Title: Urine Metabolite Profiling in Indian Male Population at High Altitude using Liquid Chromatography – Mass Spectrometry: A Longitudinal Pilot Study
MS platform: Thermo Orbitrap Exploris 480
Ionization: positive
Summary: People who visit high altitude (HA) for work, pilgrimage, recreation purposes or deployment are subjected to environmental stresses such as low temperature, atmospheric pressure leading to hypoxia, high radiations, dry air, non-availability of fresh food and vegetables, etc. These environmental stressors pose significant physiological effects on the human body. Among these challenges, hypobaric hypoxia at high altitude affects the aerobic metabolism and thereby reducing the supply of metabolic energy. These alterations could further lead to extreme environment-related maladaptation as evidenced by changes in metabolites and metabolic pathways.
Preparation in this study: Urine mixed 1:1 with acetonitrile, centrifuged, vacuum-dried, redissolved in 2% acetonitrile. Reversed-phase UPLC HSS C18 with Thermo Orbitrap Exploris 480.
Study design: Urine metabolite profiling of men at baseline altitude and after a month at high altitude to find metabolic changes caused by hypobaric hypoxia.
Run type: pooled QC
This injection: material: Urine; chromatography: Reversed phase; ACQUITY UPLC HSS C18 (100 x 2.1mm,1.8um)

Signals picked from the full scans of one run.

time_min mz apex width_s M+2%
7.16 499.2906 2.6e6 22 -
7.16 492.2804 2.5e6 33 -
7.17 546.2548 2.3e7 6 -
7.17 628.3689 9.6e6 5 -
7.17 476.1919 9.4e6 5 -
7.17 145.0648 8.3e6 4 -
7.17 478.2074 7.4e6 9 -
7.17 473.2384 7.1e6 5 -
7.17 292.1943 4.8e6 4 -
7.17 255.1415 4.5e6 4 -
7.17 220.0969 4.4e6 4 -
7.17 185.1172 4.4e6 8 -
7.17 316.2119 3.2e6 5 -
7.17 642.3484 3.1e6 9 -
7.17 434.2023 3.0e6 16 -
7.17 261.1850 2.9e6 5 -
7.17 335.1854 2.8e6 10 -
7.17 386.2176 2.6e6 11 -
7.19 435.2228 1.9e7 5 -
7.19 399.2016 1.6e7 5 -
7.19 498.2701 1.3e7 4 -
7.19 237.1486 1.1e7 16 -
7.19 241.1800 8.4e6 6 -
7.19 374.1634 7.1e6 5 -
7.19 544.3117 6.2e6 5 -
7.19 466.3166 6.2e6 5 -
7.19 305.1786 5.2e6 4 -
7.19 295.1541 4.4e6 15 -
7.19 574.1953 4.1e6 8 -
7.19 277.1433 3.6e6 12 -
7.19 495.2557 3.5e6 4 -
7.19 275.2007 3.5e6 26 -
7.19 177.1638 3.4e6 8 -
7.19 376.1790 2.8e6 4 -
7.21 504.2806 1.8e7 6 -
7.21 524.3069 1.6e7 7 -
7.21 490.2076 9.7e6 5 -
7.21 313.2369 7.5e6 5 -
7.21 164.0376 7.1e6 5 -
7.21 247.1694 7.0e6 7 -
